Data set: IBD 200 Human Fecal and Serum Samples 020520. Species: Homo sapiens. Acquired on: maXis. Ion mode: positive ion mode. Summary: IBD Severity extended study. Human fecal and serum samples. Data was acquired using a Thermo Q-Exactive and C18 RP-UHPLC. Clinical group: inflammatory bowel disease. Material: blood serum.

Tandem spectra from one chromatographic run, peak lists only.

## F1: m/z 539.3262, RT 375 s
tall:
104.106, 483.248
medium:
484.252
short:
86.096, 105.110, 146.981, 184.072, 240.098, 337.274, 502.331, 503.335, 509.775, 510.277

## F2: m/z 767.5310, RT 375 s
tall:
104.105
medium:
184.075, 520.335, 542.325
short:
95.089, 188.056, 456.202, 483.243, 507.236, 507.741, 519.635, 564.289, 619.102

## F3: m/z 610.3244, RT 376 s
tall:
483.249, 542.321
medium:
104.106, 146.981, 484.256, 543.335
short:
86.095, 89.058, 172.103, 203.007, 262.080, 288.091, 339.043, 439.228, 455.191, 506.259, 506.743

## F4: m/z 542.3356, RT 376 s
tall:
104.106, 184.072, 483.248
medium:
146.981, 484.251
short:
86.096, 105.109, 124.999, 185.076, 258.108, 337.205, 337.272, 338.275, 473.197, 485.255, 502.330, 526.329

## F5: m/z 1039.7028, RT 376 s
tall:
520.339
medium:
521.344
short:
104.106, 184.073, 502.333, 522.345, 534.359, 542.321, 623.439

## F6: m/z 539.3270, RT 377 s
tall:
104.106, 483.249
medium:
184.072, 484.253
short:
86.096, 105.109, 146.981, 337.273, 502.261, 502.327, 509.777, 510.278, 526.327

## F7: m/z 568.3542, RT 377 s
tall:
184.072
medium:
104.106, 507.248
short:
86.096, 105.109, 124.999, 146.981, 185.076, 258.108, 508.253, 550.332

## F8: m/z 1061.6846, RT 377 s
tall:
542.323
medium:
104.106, 520.341, 521.342, 543.325, 544.339, 545.344
short:
184.069, 483.248, 484.249, 534.376, 546.336, 566.321, 623.443

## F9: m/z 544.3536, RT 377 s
tall:
184.072
medium:
104.106, 483.248
short:
86.095, 105.110, 124.999, 146.981, 166.062, 185.076, 337.274, 484.250, 526.329, 542.321

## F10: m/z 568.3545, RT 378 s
tall:
184.072
medium:
104.106, 507.247
short:
86.095, 105.109, 124.998, 146.981, 185.076, 508.252, 550.329

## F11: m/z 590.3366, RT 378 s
tall:
104.105, 531.248
medium:
532.248
short:
86.096, 146.982, 177.112, 184.075, 385.272, 407.252, 487.226, 533.254

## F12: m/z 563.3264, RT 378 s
tall:
104.106, 184.071, 507.248
short:
146.985, 258.115, 505.239, 508.251, 526.309, 533.776, 550.331

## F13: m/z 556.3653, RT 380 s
tall:
89.060, 133.083, 350.895, 381.169

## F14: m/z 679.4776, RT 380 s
tall:
184.075

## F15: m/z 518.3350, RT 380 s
tall:
146.981, 184.072, 313.273
medium:
86.096, 104.106, 314.277, 459.247
short:
85.101, 95.083, 124.998, 164.990, 185.076, 240.099, 257.246, 258.113, 337.271, 460.258, 461.251

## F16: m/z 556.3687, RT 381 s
tall:
248.040, 381.202, 515.316, 541.784, 542.016

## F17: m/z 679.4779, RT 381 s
tall:
104.105
medium:
146.984, 478.160

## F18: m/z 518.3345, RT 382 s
tall:
146.981, 184.072, 313.272
medium:
86.097, 104.106, 314.276, 459.248
short:
83.086, 95.085, 124.999, 147.983, 181.022, 185.076, 239.235, 240.102, 257.248, 359.171, 460.254

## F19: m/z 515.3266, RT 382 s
tall:
459.247, 512.324
medium:
146.981, 313.273, 460.248, 512.825, 513.326
short:
86.095, 104.105, 133.083, 164.992, 184.072, 240.099, 314.277, 335.236, 359.191, 416.785, 459.201

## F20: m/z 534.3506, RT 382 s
tall:
104.104, 177.116, 424.897, 435.893

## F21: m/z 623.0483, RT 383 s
tall:
540.006
medium:
475.993, 477.990, 558.017
short:
125.991, 269.935, 289.947, 331.953, 351.956, 393.971, 411.987, 413.976, 415.974, 455.984, 457.983, 541.008

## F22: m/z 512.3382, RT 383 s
tall:
104.106, 194.935, 266.962, 509.829
medium:
101.102

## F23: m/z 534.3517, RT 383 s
tall:
190.929, 191.988, 330.913, 475.306, 485.239

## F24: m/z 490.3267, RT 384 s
tall:
99.987, 131.007, 220.934, 487.823

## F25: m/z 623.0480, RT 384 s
tall:
540.005
medium:
393.969, 455.988, 475.991, 477.990, 558.016
short:
125.990, 289.945, 290.929, 291.937, 329.958, 331.955, 351.961, 413.977, 415.971, 457.984, 478.980, 541.009

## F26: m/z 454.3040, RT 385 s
tall:
313.272
medium:
282.274, 314.275
short:
98.983, 141.058, 155.012

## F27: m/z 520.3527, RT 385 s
tall:
184.071
medium:
104.107
short:
86.094, 124.996, 146.978, 185.077, 313.264, 459.249, 475.284, 502.328, 518.337

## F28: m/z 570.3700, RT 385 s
tall:
184.072
medium:
104.106
short:
86.094, 105.109, 124.996, 146.980, 185.077, 258.111, 363.286, 552.346

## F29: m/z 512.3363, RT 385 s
tall:
313.276, 509.316, 510.324
medium:
391.986, 509.820

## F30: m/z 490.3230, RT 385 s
tall:
145.125, 419.102, 487.309, 487.803

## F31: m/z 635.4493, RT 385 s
tall:
400.843, 475.210, 481.201

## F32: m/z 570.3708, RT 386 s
tall:
184.072
medium:
104.107
short:
86.095, 105.109, 125.000, 185.073, 258.110

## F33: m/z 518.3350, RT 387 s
tall:
104.106, 459.248
medium:
146.981, 313.273, 460.251
short:
86.096, 105.109, 184.072, 314.278, 415.221, 461.253, 478.328, 479.332

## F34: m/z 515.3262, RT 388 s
tall:
104.106, 459.248
medium:
460.251
short:
86.095, 105.109, 146.981, 240.098, 313.273, 478.259, 478.330, 479.333, 485.777, 486.278

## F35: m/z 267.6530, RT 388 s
tall:
104.106, 112.990, 184.072
medium:
86.095, 124.999, 136.930, 162.946, 180.956, 192.956, 198.965
short:
118.919, 131.001, 139.030, 154.940, 166.063, 210.967, 228.981, 236.983

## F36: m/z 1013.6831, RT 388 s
tall:
518.321
medium:
104.106, 519.324
short:
459.249, 510.356, 520.329, 1010.646, 1011.144

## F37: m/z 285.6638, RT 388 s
tall:
184.072
medium:
104.105, 112.990, 118.920, 124.997, 130.999, 162.945, 192.954, 198.968
short:
86.097, 136.929, 163.013, 180.956, 181.026, 208.005, 210.965, 226.012, 240.034

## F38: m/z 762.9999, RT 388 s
tall:
104.106, 518.323
medium:
184.073, 515.312, 519.323
short:
105.109, 185.081, 459.254, 496.343, 497.341, 510.358, 515.814, 516.316, 516.805, 520.341, 759.570, 760.576, 760.644

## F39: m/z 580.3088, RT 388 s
tall:
104.106
medium:
460.247, 478.261, 534.289
short:
86.094, 162.943, 180.956, 184.073, 236.982, 431.188, 449.194, 459.246, 475.207, 479.264, 482.733, 483.241, 518.322, 519.324

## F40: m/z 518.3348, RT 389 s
tall:
104.106, 459.248
medium:
146.981, 313.273, 460.251
short:
86.096, 105.109, 184.071, 240.098, 314.279, 415.222, 461.252, 478.326

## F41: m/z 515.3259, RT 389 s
tall:
104.106, 459.248
short:
86.096, 105.108, 146.979, 240.100, 313.272, 460.251, 461.254, 478.329, 479.339, 485.774, 486.275, 512.325, 512.823

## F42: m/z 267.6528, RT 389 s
tall:
104.107, 112.990, 184.072
medium:
86.096, 124.999, 130.999, 136.930, 162.944, 180.956, 198.966, 210.967
short:
105.109, 154.940, 166.065, 185.077, 192.957, 228.980, 240.031

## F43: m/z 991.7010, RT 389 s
tall:
496.340
medium:
497.345
short:
104.106, 184.068, 478.324, 498.348, 510.359, 518.320, 519.328, 599.446

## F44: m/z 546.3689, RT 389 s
tall:
184.072
medium:
104.106
short:
86.096, 124.999, 185.074, 258.108, 528.345

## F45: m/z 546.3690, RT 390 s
tall:
184.072
medium:
104.106
short:
86.096, 124.999, 146.980, 166.062, 185.075, 363.290, 528.347

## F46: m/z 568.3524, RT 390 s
tall:
104.107, 509.262
medium:
146.981, 184.073, 510.262
short:
86.096, 99.080, 105.114, 363.290, 446.536, 465.240, 511.270

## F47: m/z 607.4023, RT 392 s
tall:
104.106, 544.328, 561.304, 604.882
medium:
194.121, 255.959, 483.975

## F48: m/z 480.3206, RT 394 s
tall:
339.288
medium:
308.295, 340.291
short:
67.055, 97.100, 104.104, 109.101, 121.100, 124.997, 155.010, 167.974, 247.240, 265.252, 341.292

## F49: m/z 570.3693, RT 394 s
tall:
184.073
medium:
104.107
short:
86.094, 159.138, 185.073, 296.997, 387.284, 475.207, 552.342, 553.348

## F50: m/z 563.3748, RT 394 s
tall:
103.075, 225.118, 475.225, 506.360, 518.244, 560.352

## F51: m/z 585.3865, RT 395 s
tall:
89.059, 518.325, 525.190

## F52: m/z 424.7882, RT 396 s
tall:
343.195
medium:
86.095
short:
124.998, 131.000, 162.947, 163.015, 184.072, 237.107, 240.032, 264.264, 341.238, 344.195, 345.205, 346.212, 347.184, 361.206, 362.212, 423.212

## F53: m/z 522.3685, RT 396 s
tall:
184.072
medium:
104.106
short:
86.096, 105.109, 124.999, 185.076, 339.289, 504.346

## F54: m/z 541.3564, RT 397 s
tall:
104.106, 485.265
short:
86.094, 146.979, 184.073, 339.292, 486.263, 504.348, 511.788, 538.338

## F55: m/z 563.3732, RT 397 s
tall:
104.106
medium:
184.075, 504.340, 510.291, 528.305

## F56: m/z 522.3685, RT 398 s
tall:
184.072
medium:
104.106
short:
86.096, 105.109, 124.999, 166.061, 185.075, 258.109, 339.289, 504.344

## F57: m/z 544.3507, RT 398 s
tall:
485.264
medium:
104.106, 146.981, 339.289, 486.267
short:
86.096, 105.110, 184.072, 340.293, 441.232, 475.216, 487.273, 504.346, 541.342, 541.844

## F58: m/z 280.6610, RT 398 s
tall:
104.106, 184.072
medium:
86.096, 112.990, 124.997, 130.999, 136.931, 162.945, 180.956
short:
118.923, 139.030, 163.014, 166.063, 192.954, 198.967, 210.965, 240.031, 240.100

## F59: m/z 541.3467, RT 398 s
tall:
104.106, 485.263
medium:
486.266, 541.342
short:
86.095, 105.108, 146.980, 339.287, 504.280, 504.353, 505.359, 511.801, 512.286, 538.330

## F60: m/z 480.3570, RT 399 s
tall:
104.106, 124.999, 184.072
medium:
86.096, 166.062, 181.023, 240.097
short:
71.073, 98.982, 105.111, 126.002, 185.074, 265.250

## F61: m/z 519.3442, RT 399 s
tall:
184.072
medium:
104.106
short:
86.095, 185.075, 258.110, 339.290, 504.347, 505.350

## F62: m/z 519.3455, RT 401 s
tall:
184.072
medium:
104.105
short:
103.073, 105.109, 185.074, 279.179, 339.290, 459.252, 504.347, 516.230

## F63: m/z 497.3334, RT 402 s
tall:
104.105, 184.072
short:
83.085, 99.984, 257.967, 266.911, 331.903, 477.289, 481.282

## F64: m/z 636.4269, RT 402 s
tall:
133.086, 147.099, 189.149, 478.162, 633.934

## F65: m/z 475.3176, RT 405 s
tall:
104.105, 200.943, 425.761, 441.285, 472.298, 472.794, 473.258

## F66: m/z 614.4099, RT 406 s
tall:
611.388
medium:
435.000

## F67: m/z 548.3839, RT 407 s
tall:
104.106, 184.072
short:
86.097, 124.998, 185.070, 385.209, 401.130, 530.354, 546.377

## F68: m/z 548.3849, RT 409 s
tall:
184.072
medium:
104.106
short:
86.096, 98.984, 124.999, 163.013, 185.078, 333.278, 407.310, 530.356, 531.370

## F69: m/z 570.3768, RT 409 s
tall:
511.279
medium:
104.106, 133.083, 200.951, 301.156, 512.277, 567.348

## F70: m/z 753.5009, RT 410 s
tall:
184.072
short:
133.082, 146.981, 191.123, 550.271, 640.699

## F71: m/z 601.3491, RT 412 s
tall:
341.304
medium:
155.010, 342.305
short:
95.087, 98.983, 99.040, 109.097, 133.085, 173.018, 267.269, 268.268, 343.312, 444.726

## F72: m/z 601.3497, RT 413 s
tall:
341.305
medium:
155.008, 342.311
short:
98.984, 184.075, 199.093, 261.038, 267.275, 565.339

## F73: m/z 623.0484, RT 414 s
tall:
540.006
medium:
393.972, 413.977, 475.995, 477.990, 558.016
short:
269.939, 331.953, 351.959, 415.973, 455.989, 457.981, 478.988, 559.019

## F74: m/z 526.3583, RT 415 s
tall:
184.074, 523.330
